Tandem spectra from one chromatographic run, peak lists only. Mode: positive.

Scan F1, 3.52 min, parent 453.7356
m/z 120.0864 201, 126.1334 174, 130.0706 152, 132.0860 219, 136.0809 166, 159.0958 236, 159.1165 179, 187.0913 157, 200.1454 183, 220.1373 321, 229.1580 208, 260.0608 180, 273.1717 202, 289.1404 192, 291.2109 194, 299.1868 443, 439.2617 226, 452.1956 999.

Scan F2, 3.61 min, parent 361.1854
m/z 86.1024 41, 110.0791 22, 120.0857 45, 129.0733 26, 136.0812 34, 149.0632 26, 158.0966 21, 231.1244 23, 289.1656 999, 290.1682 131, 361.1857 683.

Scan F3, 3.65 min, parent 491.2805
m/z 86.1019 142, 98.1027 102, 99.0608 72, 110.0773 101, 116.0753 219, 120.0854 429, 136.0809 163, 145.0655 999, 146.0694 72, 171.1536 245, 199.1487 930, 200.1495 162, 223.1605 71, 227.1438 312, 229.1626 70, 263.1429 232, 466.2690 138, 491.2794 68.

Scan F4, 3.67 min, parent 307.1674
m/z 110.0746 47, 122.0640 52, 123.0727 43, 124.0809 130, 126.0968 85, 130.0705 43, 136.0801 633, 137.0842 78, 138.0957 515, 152.0755 107, 162.0588 67, 164.0753 999, 165.0778 73, 166.0893 56, 176.0847 38, 182.0833 45, 228.0515 104, 229.0602 77.

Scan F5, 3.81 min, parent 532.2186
m/z 86.1024 35, 110.0760 31, 116.0755 59, 120.0861 70, 130.0908 52, 132.0704 76, 136.0797 15, 156.0805 16, 159.0984 14, 225.1646 43, 243.1736 44, 245.1541 68, 253.1590 24, 263.1437 101, 273.1480 31, 285.1340 13, 530.2007 45, 532.2181 999.

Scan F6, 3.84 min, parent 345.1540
m/z 70.0709 75, 72.0854 60, 86.1026 57, 107.0522 50, 110.0755 92, 120.0857 55, 130.0688 90, 159.0965 86, 159.1199 60, 197.1314 49, 271.0698 52, 273.1347 919, 274.1409 79, 287.1503 155, 291.0772 64, 299.1058 50, 309.0910 65, 345.1542 999.

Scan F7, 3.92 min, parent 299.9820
m/z 177.0159 405, 178.0187 47, 189.9676 220, 193.9768 334, 203.0315 45, 207.9780 417, 225.9884 655, 226.9914 64, 227.9847 34, 235.0032 999, 236.0059 164, 237.0004 73, 243.9991 823, 245.0009 68, 245.9961 37, 262.0084 42, 281.0080 249, 283.9752 43.

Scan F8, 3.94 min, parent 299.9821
m/z 177.0161 481, 178.0192 60, 189.9679 247, 193.9768 335, 196.0107 52, 203.0317 63, 207.9780 451, 225.9882 664, 226.9928 77, 227.9839 44, 235.0030 999, 236.0077 161, 237.0001 56, 243.9990 904, 245.0031 78, 262.0079 56, 281.0084 224, 283.9754 53.

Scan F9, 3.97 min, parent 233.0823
m/z 91.0592 159, 95.0555 189, 105.0763 347, 107.0530 154, 110.0770 999, 124.0520 156, 131.0917 165, 142.0870 146, 143.0928 142, 145.1069 191, 159.1207 227, 164.0207 352, 177.0149 225, 187.1524 152, 191.0300 216, 207.0081 199, 225.9911 148, 233.0822 204.

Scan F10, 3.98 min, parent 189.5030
m/z 111.0324 166, 125.0110 187, 154.9929 383, 163.9978 660, 164.0206 636, 173.0014 724, 176.0100 363, 177.0169 999, 178.0208 165.

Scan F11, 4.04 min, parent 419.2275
m/z 86.1013 31, 110.0764 30, 120.0861 30, 121.0694 33, 130.0694 35, 136.0825 25, 157.1024 23, 159.0952 50, 167.0733 31, 180.1069 57, 228.0534 26, 258.1688 28, 281.0083 28, 292.2315 28, 347.2067 999, 348.2118 194, 349.2132 28, 419.2269 692.

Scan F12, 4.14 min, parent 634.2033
m/z 518.2247 30, 522.2479 30, 534.2222 139, 535.2238 34, 536.2371 999, 537.2401 339, 538.2381 87, 552.2316 23, 554.2473 75, 555.2509 30.

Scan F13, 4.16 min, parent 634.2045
m/z 500.2155 25, 518.2272 30, 522.2485 29, 534.2216 117, 535.2236 26, 536.2368 999, 537.2404 315, 538.2361 84, 552.2308 22, 554.2457 84, 555.2498 30.

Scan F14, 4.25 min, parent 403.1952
m/z 109.1066 23, 147.1201 23, 273.1704 99, 331.1758 999, 332.1786 167, 333.1808 23, 345.1869 93, 346.1923 23, 357.1656 25, 403.1962 870.

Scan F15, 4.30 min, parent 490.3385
m/z 85.0348 117, 86.1024 106, 95.0914 50, 109.1063 42, 120.0859 165, 121.1069 52, 166.0909 54, 185.1693 168, 213.1632 115, 233.1682 41, 265.2185 81, 275.2051 70, 279.1704 76, 293.2147 184, 345.1462 53, 349.1671 60, 367.1791 63, 490.3386 999.

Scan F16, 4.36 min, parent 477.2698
m/z 81.0759 23, 109.1054 21, 126.0275 35, 187.1514 23, 247.0892 44, 337.2559 26, 351.1884 121, 352.1895 42, 369.1989 71, 370.2018 23, 405.2487 747, 406.2498 191, 407.2491 28, 433.1609 22, 451.1662 42, 462.2709 26, 475.2659 27, 477.2697 999.

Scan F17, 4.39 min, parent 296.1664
m/z 96.0867 207, 107.0555 167, 110.0650 413, 124.0809 999, 125.0875 318, 133.1060 154, 136.0816 456, 164.0753 349, 199.9946 152, 211.1270 776, 212.1337 159, 224.1346 155, 225.1434 318, 269.1350 233, 270.1372 169, 271.1453 211, 283.1455 227, 285.1636 746.

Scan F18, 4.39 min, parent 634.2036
m/z 343.1689 41, 500.2160 37, 506.1998 23, 518.2275 45, 520.2729 22, 522.2462 39, 534.2219 79, 535.2266 28, 536.2370 999, 537.2404 337, 538.2384 74, 540.2314 23, 554.2433 103, 555.2471 32, 582.7533 26, 583.2523 22.

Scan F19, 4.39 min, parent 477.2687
m/z 116.0755 73, 126.0260 90, 147.1227 72, 180.1051 64, 199.1510 60, 208.0688 70, 301.1599 78, 337.2552 87, 351.1903 243, 352.1904 88, 369.1971 239, 405.2498 816, 406.2515 171, 433.1541 71, 451.1698 78, 462.2688 64, 475.2875 66, 477.2698 999.

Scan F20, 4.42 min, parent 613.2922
m/z 148.0074 254, 337.2557 210, 343.1684 706, 344.1704 263, 365.1499 999, 366.1519 316, 462.2679 608, 463.2748 219, 480.2812 158, 484.2493 273, 490.2311 295, 502.2603 237, 520.2686 311, 536.2352 991, 537.2379 295, 554.2491 126, 591.3192 421, 593.3334 153.

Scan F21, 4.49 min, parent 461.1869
m/z 110.0755 88, 120.0869 94, 126.0262 123, 137.0637 170, 250.1440 75, 286.1802 112, 304.1933 261, 307.1000 76, 323.1018 87, 350.1352 122, 364.1419 117, 372.1517 97, 373.1494 188, 384.1566 100, 393.6614 81, 459.2365 110, 459.2746 146, 461.1868 999.

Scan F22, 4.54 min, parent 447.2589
m/z 110.0762 29, 136.0672 33, 145.1055 25, 253.1987 20, 351.1870 37, 369.1983 35, 375.2378 999, 376.2409 244, 377.2421 43, 445.2540 42, 447.2589 913.

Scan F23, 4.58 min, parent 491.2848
m/z 120.0859 34, 233.1665 83, 247.0885 56, 255.0941 26, 312.1978 26, 333.1785 57, 351.1862 174, 352.1901 43, 365.1677 31, 367.1775 31, 369.1983 217, 370.1983 44, 387.2084 75, 419.2634 733, 420.2655 142, 472.3430 38, 489.3213 105, 491.2845 999.

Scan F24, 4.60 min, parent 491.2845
m/z 116.0765 17, 120.0851 27, 133.1058 21, 229.0763 17, 233.1666 35, 247.0887 23, 333.1794 28, 351.1871 75, 361.2260 18, 369.1978 99, 370.1990 26, 387.2083 34, 419.2644 792, 420.2670 193, 421.2689 25, 489.2593 19, 489.3207 55, 491.2852 999.

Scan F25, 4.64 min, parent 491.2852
m/z 120.0867 36, 233.1686 38, 245.1593 35, 258.1902 49, 287.1695 49, 351.1882 65, 367.1317 76, 368.1384 38, 369.1978 83, 372.2633 50, 387.1931 49, 405.1964 107, 419.2639 675, 420.2655 142, 423.2102 61, 469.2126 57, 489.3215 69, 491.2849 999.

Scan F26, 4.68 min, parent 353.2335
m/z 86.1027 50, 93.0754 65, 119.0901 72, 121.1043 70, 124.0811 84, 133.1057 53, 135.0842 83, 145.1052 112, 159.1206 118, 161.1376 137, 180.1106 110, 185.1366 52, 214.0720 51, 227.1480 61, 256.0560 52, 267.1806 52, 351.2128 144, 353.2305 999.

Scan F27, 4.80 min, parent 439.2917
m/z 85.0341 173, 103.0809 207, 123.0481 505, 131.0752 999, 132.0786 145, 137.0635 305, 145.1076 80, 147.1210 133, 163.0820 96, 249.1893 135, 277.1824 397, 278.1861 108, 308.0716 96, 315.1603 80, 382.3165 187, 400.3318 97, 437.2534 121, 439.2860 136.

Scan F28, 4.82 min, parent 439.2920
m/z 103.0812 399, 109.1067 77, 123.0506 184, 131.0752 876, 132.0792 82, 137.0645 999, 145.1057 80, 151.0809 118, 159.1209 140, 250.1492 155, 267.1746 101, 277.1826 149, 308.0706 362, 309.0738 78, 351.0891 264, 382.3199 159, 422.1649 84, 437.2422 102.

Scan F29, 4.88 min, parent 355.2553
m/z 81.0756 165, 105.0758 190, 107.0910 193, 131.0906 195, 133.1067 226, 135.1214 163, 145.1060 273, 147.1200 191, 157.1052 321, 159.1207 258, 171.1181 144, 183.1203 186, 187.1525 155, 200.2051 367, 211.1516 153, 213.1689 231, 353.2350 858, 355.2579 999.

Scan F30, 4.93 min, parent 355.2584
m/z 105.0756 143, 107.0921 190, 121.1056 193, 131.0898 150, 133.1050 317, 135.1196 238, 145.1068 249, 147.1222 268, 157.1078 150, 159.1207 530, 161.1366 245, 173.1371 262, 185.1360 175, 199.1520 224, 200.2060 164, 213.1695 245, 353.2361 205, 355.2607 999.

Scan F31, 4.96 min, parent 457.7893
m/z 147.1224 57, 149.1009 134, 159.1230 44, 161.1381 43, 173.1356 41, 353.2071 49, 355.2680 122, 356.2740 41, 387.2389 106, 389.2537 999, 390.2561 83, 409.1853 40, 411.2213 49, 429.2372 58, 431.2629 94, 445.2052 44, 447.2459 125, 448.2488 41.

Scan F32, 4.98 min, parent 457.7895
m/z 95.0902 55, 109.1054 73, 133.1057 55, 147.1216 57, 149.1004 182, 159.1188 80, 161.1380 76, 333.1795 61, 351.1877 72, 355.2645 163, 356.2712 56, 387.2369 89, 389.2534 999, 390.2554 115, 429.2321 100, 431.2677 110, 445.2040 97, 447.2445 127.

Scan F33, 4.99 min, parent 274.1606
m/z 81.0754 204, 95.0904 278, 105.0752 221, 119.0908 301, 133.1063 231, 145.1061 337, 147.1209 210, 149.1384 165, 159.1206 202, 161.1360 246, 185.1366 170, 197.1123 196, 200.1194 232, 203.0634 199, 206.1193 589, 215.1242 999, 224.1292 912, 233.1340 245.

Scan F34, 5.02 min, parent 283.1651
m/z 105.0750 135, 107.0906 103, 121.1056 110, 133.1055 111, 145.1062 108, 147.1227 103, 159.1214 204, 178.1050 108, 187.1108 197, 196.1162 163, 197.1137 110, 200.1182 177, 206.1184 449, 215.1237 655, 224.1296 999, 233.1337 311, 269.1087 102, 271.1252 116.

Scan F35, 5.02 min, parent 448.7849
m/z 133.1055 102, 135.1217 74, 145.1056 93, 147.1217 102, 159.1230 204, 160.1248 74, 161.1386 94, 173.1371 89, 199.1532 72, 337.2560 135, 355.2674 458, 356.2707 131, 411.2250 188, 429.2333 399, 430.2364 134, 445.2281 161, 446.2345 116, 447.2443 999.

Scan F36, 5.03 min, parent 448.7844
m/z 119.0902 91, 133.1061 98, 135.1211 116, 145.1077 113, 147.1218 168, 159.1216 278, 161.1384 164, 271.2083 84, 353.2501 122, 355.2658 649, 356.2707 154, 411.2222 202, 427.2161 170, 429.2329 490, 430.2370 164, 445.2275 359, 446.2339 216, 447.2442 999.

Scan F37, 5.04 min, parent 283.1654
m/z 105.0752 153, 107.0911 103, 133.1068 112, 145.1057 110, 159.1216 261, 161.1372 101, 178.1044 101, 187.1106 141, 191.1112 99, 196.1134 188, 197.1098 99, 200.1192 192, 206.1190 410, 215.1232 606, 224.1287 999, 233.1341 317, 251.0993 103, 271.1251 137.

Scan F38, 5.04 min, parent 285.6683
m/z 95.0910 85, 105.0752 103, 133.1060 89, 145.1064 120, 147.1220 95, 159.1213 186, 161.1373 107, 187.1106 184, 191.1097 126, 196.1123 158, 197.1119 135, 200.1190 165, 206.1191 391, 215.1240 769, 224.1296 999, 233.1336 331, 269.1094 91, 271.1248 121.

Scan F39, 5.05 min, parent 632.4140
m/z 159.1213 150, 161.1355 126, 299.1429 146, 337.2531 105, 353.2511 197, 355.2658 999, 356.2702 244, 373.2756 313, 429.2320 116, 445.2287 248, 447.2431 270, 463.2399 248, 465.2543 386, 466.2586 123, 481.2473 365, 536.2368 353, 537.2379 98, 632.4203 116.

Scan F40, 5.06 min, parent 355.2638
m/z 119.0898 447, 133.1059 442, 143.0900 597, 145.1064 999, 157.1076 641, 159.1230 738, 169.1044 355, 171.1229 367, 185.1372 556, 199.1525 478, 209.1362 459, 213.1688 363, 225.1677 381, 235.1528 416, 245.1564 426, 253.1643 375, 317.2305 395, 353.2348 388.

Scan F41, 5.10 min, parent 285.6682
m/z 81.0761 83, 95.0910 127, 133.1063 95, 145.1058 92, 159.1215 147, 161.1369 94, 187.0939 86, 187.1093 95, 190.0982 95, 196.0991 145, 197.1126 103, 200.1182 122, 203.1062 112, 206.1184 329, 215.1240 694, 224.1288 999, 233.1341 278, 269.1108 105.

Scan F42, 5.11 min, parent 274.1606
m/z 81.0766 167, 95.0904 176, 105.0744 189, 107.0914 154, 119.0909 181, 121.1068 151, 159.1223 289, 161.1361 156, 171.1223 184, 187.1079 153, 190.0981 184, 196.1016 256, 197.1105 188, 200.1163 165, 206.1194 300, 215.1239 652, 224.1282 999, 233.1349 214.

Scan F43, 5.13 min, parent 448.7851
m/z 133.1057 59, 135.1210 44, 145.1050 55, 147.1219 63, 159.1221 105, 161.1367 60, 195.1425 41, 337.2560 40, 355.2662 239, 356.2692 81, 373.2768 62, 411.2216 78, 429.2337 316, 430.2386 78, 437.2766 67, 446.2814 91, 446.7853 43, 447.2438 999.

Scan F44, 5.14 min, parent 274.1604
m/z 93.0765 163, 95.0917 160, 105.0738 166, 107.0925 131, 131.0917 143, 133.1075 216, 145.1055 162, 147.1217 152, 159.1210 286, 176.0207 139, 187.0952 134, 190.0965 160, 196.1011 146, 200.1212 171, 206.1193 273, 215.1230 603, 224.1283 999, 233.1305 198.

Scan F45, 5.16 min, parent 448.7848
m/z 95.0907 50, 135.1223 60, 145.1052 69, 147.1215 58, 159.1219 148, 161.1370 84, 195.1415 51, 213.1682 56, 355.2651 309, 356.2703 90, 373.2773 72, 411.2222 79, 429.2334 352, 430.2365 99, 437.2751 48, 446.2789 96, 446.7844 52, 447.2443 999.

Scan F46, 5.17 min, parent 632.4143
m/z 159.1210 61, 337.2550 74, 355.2660 370, 356.2701 83, 373.2766 140, 410.2619 50, 419.2650 39, 429.2348 117, 446.2817 47, 447.2431 326, 448.2466 84, 465.2537 210, 466.2572 45, 483.2631 67, 614.4038 47, 614.9061 38, 623.4056 51, 632.4155 999.

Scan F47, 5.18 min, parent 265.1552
m/z 95.0904 194, 105.0747 165, 107.0914 171, 119.0918 257, 131.0911 192, 133.1052 187, 145.1051 333, 157.1063 181, 159.1227 424, 160.1282 175, 161.1361 222, 187.1100 178, 196.0984 196, 206.1171 595, 215.1235 612, 223.1197 184, 224.1285 999, 233.1341 330.

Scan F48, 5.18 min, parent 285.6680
m/z 95.0911 98, 105.0747 89, 107.0902 72, 133.1062 85, 145.1062 75, 147.1210 86, 159.1214 162, 161.1358 81, 187.1096 101, 196.0982 130, 197.1125 133, 200.1187 120, 206.1183 412, 215.1240 739, 224.1292 999, 233.1337 346, 242.1398 100, 269.1108 75.

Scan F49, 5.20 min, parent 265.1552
m/z 81.0752 174, 93.0752 237, 95.0913 210, 105.0749 173, 107.0907 212, 117.0749 203, 131.0921 178, 133.1056 228, 145.1060 347, 159.1202 390, 203.0634 204, 203.1091 187, 205.1082 214, 206.1192 513, 215.1234 846, 223.1221 213, 224.1282 999, 233.1359 201.

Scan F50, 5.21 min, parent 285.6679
m/z 95.0901 76, 107.0911 84, 119.0908 67, 145.1062 95, 147.1218 85, 159.1216 135, 161.1362 71, 187.1098 74, 190.0992 72, 196.0976 117, 197.1128 91, 200.1190 100, 206.1185 303, 215.1239 690, 224.1287 999, 233.1341 299, 242.1388 67, 269.1081 94.

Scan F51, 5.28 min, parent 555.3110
m/z 85.0339 119, 91.0598 67, 95.0907 45, 105.0752 49, 119.0898 61, 122.0328 72, 130.0551 244, 130.0912 64, 133.1053 70, 144.1073 108, 164.0412 48, 189.1675 122, 203.1824 61, 277.0925 51, 333.2105 220, 334.2138 67, 553.2902 81, 555.3120 999.

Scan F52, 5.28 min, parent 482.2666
m/z 86.1022 72, 132.0854 39, 158.1019 131, 160.0808 39, 169.1385 68, 176.1119 245, 188.1472 140, 241.1597 46, 245.1666 71, 289.1931 238, 290.1968 50, 317.1815 229, 335.1920 999, 335.2398 64, 336.1943 198, 353.2027 714, 353.2509 50, 354.2042 89.

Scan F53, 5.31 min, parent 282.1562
m/z 95.0902 70, 142.0512 90, 145.1057 81, 149.1017 74, 159.1218 82, 186.0845 82, 186.1039 94, 189.0882 86, 195.1073 158, 198.0954 83, 204.1154 104, 205.1101 191, 213.1198 87, 214.1159 397, 223.1206 999, 224.1276 94, 232.1261 451, 241.1307 73.

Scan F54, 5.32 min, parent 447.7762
m/z 107.0914 110, 133.1059 134, 145.1049 141, 147.1220 182, 159.1225 182, 161.1376 177, 247.1734 103, 353.2499 232, 355.2665 553, 356.2701 116, 371.2598 91, 373.2751 113, 411.2181 126, 427.2159 185, 429.2335 300, 445.2285 999, 445.3055 369, 446.2316 275.

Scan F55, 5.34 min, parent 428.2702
m/z 107.0905 79, 133.1065 75, 145.1059 105, 147.1220 165, 159.1215 125, 161.1371 120, 173.1368 64, 199.1525 83, 213.1682 114, 245.1563 96, 247.1735 152, 261.1887 81, 337.2555 85, 355.2657 999, 356.2693 250, 373.2776 358, 374.2787 91, 411.2236 210.

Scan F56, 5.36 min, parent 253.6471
m/z 91.0607 217, 97.9735 310, 105.0749 309, 107.0907 303, 119.0908 294, 133.1061 201, 145.1053 261, 147.1215 293, 159.1221 253, 170.0830 455, 183.0898 306, 185.0529 211, 196.0973 326, 203.0632 220, 203.1052 218, 206.1169 273, 215.1256 357, 224.1292 999.

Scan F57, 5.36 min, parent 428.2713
m/z 85.0342 63, 107.0907 72, 133.1063 79, 145.1053 86, 147.1204 116, 159.1216 96, 161.1371 110, 199.1526 70, 213.1678 94, 245.1567 92, 247.1722 109, 261.1887 64, 355.2663 999, 356.2701 276, 373.2755 273, 374.2787 65, 411.2223 207, 412.2283 70.

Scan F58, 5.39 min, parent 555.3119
m/z 85.0338 207, 119.0905 51, 122.0320 60, 130.0910 123, 133.1058 52, 144.1061 106, 164.0421 63, 183.0686 56, 189.1678 89, 203.1835 62, 231.1779 38, 274.1136 75, 333.2093 218, 334.2133 52, 378.2673 41, 394.2976 38, 426.2671 33, 555.3115 999.

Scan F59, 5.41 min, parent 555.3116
m/z 85.0341 245, 122.0321 72, 130.0908 123, 131.0760 45, 133.1058 50, 144.1068 144, 164.0412 53, 183.0688 46, 189.1677 79, 203.1835 72, 231.1787 57, 243.1494 45, 274.1133 82, 333.2090 211, 334.2118 49, 378.2679 51, 426.2694 48, 555.3115 999.

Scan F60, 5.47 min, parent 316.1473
m/z 120.0883 42, 121.0937 47, 124.0799 134, 138.0966 101, 162.0965 42, 166.0903 65, 178.0575 50, 180.1059 999, 181.1083 78, 196.0722 46, 204.0374 88, 206.0522 55, 222.0468 264, 224.0625 141, 240.0573 347, 241.0609 53, 242.0740 100, 258.0676 159.

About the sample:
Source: Mus musculus
Mass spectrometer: impact
Study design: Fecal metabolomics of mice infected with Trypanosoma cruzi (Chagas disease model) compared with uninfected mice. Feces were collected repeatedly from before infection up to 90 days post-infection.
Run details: material: feces; time: day 49 post-infection; extract: 50% methanol; method: LC-MS C18 positive ESI, maXis Impact; health: healthy; latitude and longitude as deposited: 32.84 N, 117.26 W; infection phase: post; treatment: uninfected control
Accession: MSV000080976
